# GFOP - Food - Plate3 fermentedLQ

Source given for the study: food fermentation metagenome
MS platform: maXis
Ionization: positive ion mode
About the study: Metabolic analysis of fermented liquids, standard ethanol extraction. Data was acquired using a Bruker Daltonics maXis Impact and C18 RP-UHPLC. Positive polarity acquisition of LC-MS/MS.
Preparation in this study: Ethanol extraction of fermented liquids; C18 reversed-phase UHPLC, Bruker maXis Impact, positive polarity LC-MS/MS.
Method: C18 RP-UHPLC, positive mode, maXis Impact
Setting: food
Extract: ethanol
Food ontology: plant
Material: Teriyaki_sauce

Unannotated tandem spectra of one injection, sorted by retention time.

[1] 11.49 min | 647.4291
idx	mass	Int.
1	647.4241	100
2	365.1057	52
3	337.1029	38
4	632.4301	10
5	203.0507	9
6	185.0444	9
7	366.1106	7
8	380.2483	7
9	533.3331	6
10	447.2856	6
11	438.2915	6
12	475.2809	6
13	621.4200	6
14	568.3613	5
15	591.3774	5
16	338.1036	5
17	351.2202	5

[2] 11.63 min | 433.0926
idx	mass	Int.
1	365.1057	100
2	203.0513	48
3	366.1106	23
4	185.0418	18
5	204.0569	8
6	367.1122	5
7	431.2942	4

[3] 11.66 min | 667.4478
idx	mass	Int.
1	667.4478	100
2	365.1056	57
3	366.1108	12
4	651.4367	7
5	539.3521	7
6	652.1055	6
7	313.1950	6
8	394.2410	6
9	203.0536	6
10	651.7740	6
11	380.2552	5
12	533.3241	5
13	158.9584	5

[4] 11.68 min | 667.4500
idx	mass	Int.
1	667.4449	100
2	365.1082	30
3	651.7669	10
4	651.4297	8
5	533.3311	6
6	203.0514	5
7	481.3044	5
8	591.3787	5
9	475.2877	4
10	438.2931	4
11	650.4176	3
12	510.3299	3
13	622.0338	3
14	366.1024	3
15	496.3256	3
16	467.8148	3
17	80.9492	3
18	621.4075	3
19	417.2444	3
20	414.2618	3

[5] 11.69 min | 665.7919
idx	mass	Int.
1	365.1074	100
2	651.4367	29
3	158.9628	24
4	481.3042	22
5	649.4266	17
6	651.7775	17
7	475.2873	17
8	467.3010	15
9	203.0505	15
10	389.2523	14
11	496.3331	14
12	662.7611	13
13	652.0972	13

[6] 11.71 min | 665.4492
idx	mass	Int.
1	365.1061	100
2	651.4352	61
3	651.7645	47
4	649.4163	25
5	134.9999	23
6	652.0945	22
7	452.2859	20
8	505.3296	20
9	438.7819	19
10	409.2673	19
11	447.2909	19
12	409.7672	18
13	423.2565	18
14	621.4191	17
15	366.1036	15
16	158.9623	15
17	525.3482	15
18	423.7701	14
19	510.8205	14

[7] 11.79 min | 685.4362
idx	mass	Int.
1	685.4366	100
2	365.1056	6
3	176.0676	1

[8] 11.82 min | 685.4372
idx	mass	Int.
1	685.4366	100
2	365.1059	1

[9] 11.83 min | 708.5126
idx	mass	Int.
1	607.3911	100
2	551.3303	83
3	495.2655	69
4	663.4551	68
5	365.1042	54
6	608.3964	43
7	664.4573	40
8	552.3359	36
9	496.2673	21
10	439.2035	13
11	665.4591	13
12	366.1068	10
13	609.3972	10
14	553.3342	8
15	203.0529	5
16	705.4572	5
17	663.3674	5
18	706.1302	3
19	367.0998	3
20	705.7908	3

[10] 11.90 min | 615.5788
idx	mass	Int.
1	615.5805	100
2	365.1064	8
3	135.0038	4
4	203.0529	2
5	366.1055	2
6	337.1039	2

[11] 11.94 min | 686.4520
idx	mass	Int.
1	686.4506	100
2	365.1070	18
3	423.2654	6
4	671.1180	5
5	670.7853	5
6	539.8525	4
7	417.2455	4
8	87.0460	4
9	475.2917	4
10	452.7867	4
11	510.8284	4
12	533.3283	4
13	683.4304	3
14	510.3290	3
15	649.4089	3
16	452.2883	3
17	511.3341	3
18	203.0556	3
19	671.4592	3

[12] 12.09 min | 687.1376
idx	mass	Int.
1	687.1346	100
2	685.4377	24
3	365.1062	22
4	409.2656	9
5	679.4609	6
6	203.0528	5
7	366.1066	4
8	351.7224	3
9	525.8517	3
10	554.3687	3
11	621.4016	3
12	176.0701	3

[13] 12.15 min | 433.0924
idx	mass	Int.
1	365.1045	100
2	203.0519	41
3	185.0406	20
4	366.1073	13
5	104.9889	4
6	165.0139	3
7	204.0576	3
8	431.2955	3
9	365.0429	3

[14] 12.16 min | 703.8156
idx	mass	Int.
1	365.1045	100
2	366.1126	19
3	690.1266	17
4	690.4584	14
5	203.0524	10
6	185.0425	8
7	226.9514	8
8	475.2903	7
9	135.0013	6

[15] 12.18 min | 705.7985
idx	mass	Int.
1	705.7996	100
2	365.1033	45
3	366.1107	12
4	690.1353	8
5	423.2571	6
6	475.2886	6
7	226.9513	6
8	135.0003	5
9	337.1044	5
10	649.4080	5
11	690.4628	5
12	510.3357	4
13	452.2767	4
14	87.0451	4
15	591.3638	4
16	641.5054	4
17	452.7841	4
18	203.0435	3

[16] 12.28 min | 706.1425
idx	mass	Int.
1	706.1437	100
2	365.1038	65
3	366.1107	16
4	185.0401	10
5	226.9521	9
6	158.9640	7
7	690.1417	6
8	387.0839	6
9	690.4640	5
10	203.0513	5
11	438.7910	5
12	134.9999	4

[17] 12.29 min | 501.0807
idx	mass	Int.
1	365.1046	100
2	203.0516	40
3	185.0418	21
4	366.1113	13
5	160.0348	6
6	367.1096	5

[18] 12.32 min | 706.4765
idx	mass	Int.
1	706.4844	100
2	365.1058	53
3	366.1063	11
4	226.9487	7
5	203.0523	7
6	467.3111	5
7	157.1031	4
8	185.0439	4
9	409.2728	4
10	337.1025	4

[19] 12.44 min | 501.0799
idx	mass	Int.
1	365.1044	100
2	203.0521	33
3	185.0413	12
4	366.1111	11
5	162.9983	5

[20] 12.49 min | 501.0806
idx	mass	Int.
1	365.1054	100
2	203.0538	37
3	366.1086	20
4	185.0434	12
5	457.2735	5
6	134.9942	4
7	158.9622	4
8	204.0578	4

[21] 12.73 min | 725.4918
idx	mass	Int.
1	725.4955	100
2	365.1041	13
3	686.4362	8
4	467.3120	8
5	135.0066	7
6	380.2470	6
7	685.4275	6
8	389.2458	6
9	563.3839	5
10	351.2266	5

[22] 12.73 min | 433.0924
idx	mass	Int.
1	365.1054	100
2	203.0520	48
3	185.0421	18
4	366.1027	12
5	431.2635	4
6	311.2892	4
7	204.0520	3
8	431.2952	3

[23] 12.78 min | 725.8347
idx	mass	Int.
1	725.8318	100
2	365.1035	19
3	685.4362	15
4	135.0023	5
5	203.0539	4
6	226.9485	4

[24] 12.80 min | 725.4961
idx	mass	Int.
1	725.4964	100
2	365.1050	14
3	685.4387	8
4	226.9497	6
5	380.7509	5

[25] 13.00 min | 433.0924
idx	mass	Int.
1	365.1056	100
2	203.0519	48
3	185.0438	17
4	366.1114	15
5	367.1117	7
6	204.0551	5
7	176.0662	4
8	90.9777	3

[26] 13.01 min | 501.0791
idx	mass	Int.
1	365.1046	100
2	203.0518	33
3	366.1059	19
4	185.0385	17
5	158.9655	9
6	90.9756	8
7	135.0031	7
8	162.0503	5

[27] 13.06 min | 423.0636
idx	mass	Int.
1	365.1063	100
2	203.0524	42
3	185.0414	19
4	366.1078	16
5	421.2005	5
6	90.9743	5

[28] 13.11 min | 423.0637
idx	mass	Int.
1	365.1052	100
2	203.0521	53
3	185.0414	19
4	366.1083	10
5	204.0536	3
6	186.0451	2
7	367.1108	2

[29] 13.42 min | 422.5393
idx	mass	Int.
1	131.0012	100
2	149.0119	56
3	112.9870	19
4	415.9703	18
5	167.0254	16

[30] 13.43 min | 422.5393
idx	mass	Int.
1	149.0106	100
2	131.0007	85
3	167.0197	62
4	297.4828	27
5	307.4933	24
